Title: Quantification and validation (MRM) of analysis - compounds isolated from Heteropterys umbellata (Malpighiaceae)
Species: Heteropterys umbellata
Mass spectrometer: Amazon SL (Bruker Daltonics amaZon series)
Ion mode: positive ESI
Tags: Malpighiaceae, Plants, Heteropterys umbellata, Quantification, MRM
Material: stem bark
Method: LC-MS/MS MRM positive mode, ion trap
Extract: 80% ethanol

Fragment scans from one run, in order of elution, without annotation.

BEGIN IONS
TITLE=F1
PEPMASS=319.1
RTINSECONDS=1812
319.1 100
317.1 19
END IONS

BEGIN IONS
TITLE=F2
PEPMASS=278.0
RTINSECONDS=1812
277.2 100
278.0 36
END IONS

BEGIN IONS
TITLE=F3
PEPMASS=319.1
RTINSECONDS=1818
319.1 100
317.1 18
END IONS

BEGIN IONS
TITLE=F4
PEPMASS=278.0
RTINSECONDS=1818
277.2 100
278.0 30
277.4 2
END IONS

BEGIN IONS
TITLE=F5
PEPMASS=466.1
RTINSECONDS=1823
466.2 100
465.2 61
466.4 6
END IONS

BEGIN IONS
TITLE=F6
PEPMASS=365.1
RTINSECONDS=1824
365.2 100
363.1 56
362.6 25
END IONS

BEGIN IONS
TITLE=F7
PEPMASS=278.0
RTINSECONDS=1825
278.0 100
276.2 22
278.2 8
END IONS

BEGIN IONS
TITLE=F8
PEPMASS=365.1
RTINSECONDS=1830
365.2 100
363.3 48
363.1 43
362.6 19
END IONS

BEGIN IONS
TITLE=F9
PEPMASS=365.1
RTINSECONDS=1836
365.1 100
363.2 67
365.3 56
363.4 49
END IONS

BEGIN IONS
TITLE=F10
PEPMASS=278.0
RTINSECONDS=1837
278.1 100
276.1 23
276.5 18
END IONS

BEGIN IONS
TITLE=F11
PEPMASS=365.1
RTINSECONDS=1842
363.2 100
365.3 58
END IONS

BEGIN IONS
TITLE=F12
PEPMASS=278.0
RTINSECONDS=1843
278.0 100
276.1 57
278.3 43
207.9 16
END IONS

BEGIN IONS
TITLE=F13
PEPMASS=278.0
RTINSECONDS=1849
278.1 100
278.3 39
276.1 32
207.9 15
END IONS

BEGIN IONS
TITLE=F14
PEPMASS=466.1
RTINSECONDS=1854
465.2 100
466.1 9
END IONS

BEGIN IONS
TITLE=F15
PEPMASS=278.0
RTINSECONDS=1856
278.0 100
276.1 58
278.2 24
END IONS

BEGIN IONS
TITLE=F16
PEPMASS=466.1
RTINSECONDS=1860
465.2 100
466.1 9
END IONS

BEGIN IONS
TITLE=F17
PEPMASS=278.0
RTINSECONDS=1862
278.0 100
276.1 73
278.2 19
END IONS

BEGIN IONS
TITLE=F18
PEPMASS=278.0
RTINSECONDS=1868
278.0 100
276.1 29
278.3 12
END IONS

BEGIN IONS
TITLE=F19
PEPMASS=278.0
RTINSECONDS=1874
277.1 100
278.0 27
278.2 2
END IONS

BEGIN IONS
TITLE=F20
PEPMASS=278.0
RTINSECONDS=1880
278.3 100
277.9 72
276.0 33
276.2 12
END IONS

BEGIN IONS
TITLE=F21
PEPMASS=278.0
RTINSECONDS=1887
278.3 100
276.1 82
278.0 82
END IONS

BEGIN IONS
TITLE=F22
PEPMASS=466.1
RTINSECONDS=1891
464.3 100
466.1 97
END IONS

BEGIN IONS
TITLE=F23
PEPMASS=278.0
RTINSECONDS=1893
278.1 100
276.1 26
276.5 23
278.2 21
END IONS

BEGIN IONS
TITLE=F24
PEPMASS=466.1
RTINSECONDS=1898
464.3 100
466.1 14
END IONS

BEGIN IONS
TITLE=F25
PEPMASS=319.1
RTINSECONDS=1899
319.1 100
317.2 30
END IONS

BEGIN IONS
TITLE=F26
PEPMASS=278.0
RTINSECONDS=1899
278.2 100
276.5 22
276.1 21
END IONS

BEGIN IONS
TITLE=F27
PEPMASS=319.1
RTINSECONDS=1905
319.1 100
317.1 26
319.2 11
END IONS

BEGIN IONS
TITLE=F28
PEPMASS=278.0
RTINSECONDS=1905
276.1 100
278.0 79
END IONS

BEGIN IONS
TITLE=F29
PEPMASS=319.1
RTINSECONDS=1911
319.1 100
317.1 80
END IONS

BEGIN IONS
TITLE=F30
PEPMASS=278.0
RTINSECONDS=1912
278.0 100
276.1 94
278.2 23
END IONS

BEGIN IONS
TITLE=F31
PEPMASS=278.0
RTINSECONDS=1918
278.1 100
276.1 61
278.2 34
END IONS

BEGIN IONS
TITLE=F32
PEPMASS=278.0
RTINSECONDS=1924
278.0 100
278.2 60
276.1 57
END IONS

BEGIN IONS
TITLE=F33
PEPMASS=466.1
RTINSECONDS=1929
465.3 100
466.2 73
END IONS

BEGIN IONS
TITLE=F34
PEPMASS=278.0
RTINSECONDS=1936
278.0 100
276.1 78
278.2 68
276.4 24
END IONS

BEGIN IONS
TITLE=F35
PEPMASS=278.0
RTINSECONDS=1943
276.1 100
277.9 77
278.2 56
276.4 24
END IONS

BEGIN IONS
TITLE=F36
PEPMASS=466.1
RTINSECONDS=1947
464.4 100
463.9 74
465.9 45
END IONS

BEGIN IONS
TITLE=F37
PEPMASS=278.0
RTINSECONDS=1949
276.1 100
278.1 61
276.3 10
END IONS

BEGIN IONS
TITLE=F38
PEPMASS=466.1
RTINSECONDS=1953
465.2 100
465.9 32
466.2 25
465.4 5
END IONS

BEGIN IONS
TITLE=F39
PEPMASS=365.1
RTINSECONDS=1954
365.1 100
363.2 46
365.3 15
END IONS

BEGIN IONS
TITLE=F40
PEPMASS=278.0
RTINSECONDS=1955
278.2 100
276.1 52
276.4 42
END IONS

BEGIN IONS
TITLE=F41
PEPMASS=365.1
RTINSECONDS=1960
365.1 100
363.2 82
363.5 8
365.4 7
END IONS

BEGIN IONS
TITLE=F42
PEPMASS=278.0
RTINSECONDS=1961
278.2 100
277.9 71
276.4 61
276.2 27
END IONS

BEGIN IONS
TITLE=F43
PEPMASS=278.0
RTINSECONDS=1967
278.2 100
276.2 61
278.3 10
END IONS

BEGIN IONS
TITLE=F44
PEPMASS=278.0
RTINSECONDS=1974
278.2 100
276.2 39
276.4 6
END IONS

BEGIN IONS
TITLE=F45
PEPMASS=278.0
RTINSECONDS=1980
278.2 100
276.1 12
276.4 9
END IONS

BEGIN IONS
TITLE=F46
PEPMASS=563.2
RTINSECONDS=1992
341.1 100
489.1 96
253.0 93
355.2 88
255.1 81
229.0 76
343.2 75
357.1 67
544.2 62
267.1 60
545.2 58
459.2 49
455.2 41
415.2 38
END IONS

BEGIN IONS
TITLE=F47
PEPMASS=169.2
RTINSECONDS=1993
109.3 100
123.3 29
151.1 22
109.7 14
111.2 8
141.2 8
124.1 7
110.3 5
169.1 5
123.6 5
151.6 3
END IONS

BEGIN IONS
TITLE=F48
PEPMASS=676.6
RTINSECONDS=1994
309.1 100
313.2 97
641.2 88
403.0 81
267.0 79
431.2 73
540.6 73
237.0 73
624.4 71
209.0 67
369.2 66
411.2 65
495.2 60
329.1 58
END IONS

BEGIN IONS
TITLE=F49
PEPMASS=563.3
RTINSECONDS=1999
489.2 100
545.2 77
341.3 74
323.1 72
329.1 71
488.1 70
357.2 69
315.0 62
345.1 61
415.2 61
271.2 60
299.0 58
343.1 52
281.3 52
END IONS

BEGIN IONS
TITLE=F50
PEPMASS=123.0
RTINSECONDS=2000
123.3 100
96.0 1
END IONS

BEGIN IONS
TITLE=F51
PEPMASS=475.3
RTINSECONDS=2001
457.3 100
345.1 81
401.2 59
271.1 48
457.7 46
439.3 41
299.2 36
255.1 36
197.1 35
283.1 32
325.1 31
253.2 31
475.3 27
267.0 26
END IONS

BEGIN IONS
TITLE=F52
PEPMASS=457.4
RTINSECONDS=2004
439.2 100
323.1 79
159.1 79
266.1 79
361.1 59
205.1 43
166.2 42
199.1 38
421.2 29
315.0 27
154.3 23
312.9 19
438.3 18
162.9 18
END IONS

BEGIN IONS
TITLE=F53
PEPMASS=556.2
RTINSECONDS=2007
537.4 100
251.1 44
313.3 43
295.1 43
181.0 41
397.2 36
271.2 34
538.2 30
249.0 28
451.1 28
351.2 25
521.3 24
209.1 23
223.0 23
END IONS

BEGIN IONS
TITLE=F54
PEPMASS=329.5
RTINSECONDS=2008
329.2 100
255.1 83
293.2 66
181.1 65
295.1 65
197.1 61
183.2 58
311.2 47
313.1 39
281.1 24
195.0 23
282.3 21
312.1 21
149.1 20
END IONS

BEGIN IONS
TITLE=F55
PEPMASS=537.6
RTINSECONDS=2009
313.2 100
225.2 17
314.3 17
328.1 14
405.1 12
313.6 11
206.1 4
END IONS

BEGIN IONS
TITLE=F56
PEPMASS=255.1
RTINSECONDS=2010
138.0 100
222.9 62
183.1 35
197.1 18
138.4 13
175.9 11
181.1 6
223.4 5
123.3 4
183.5 3
END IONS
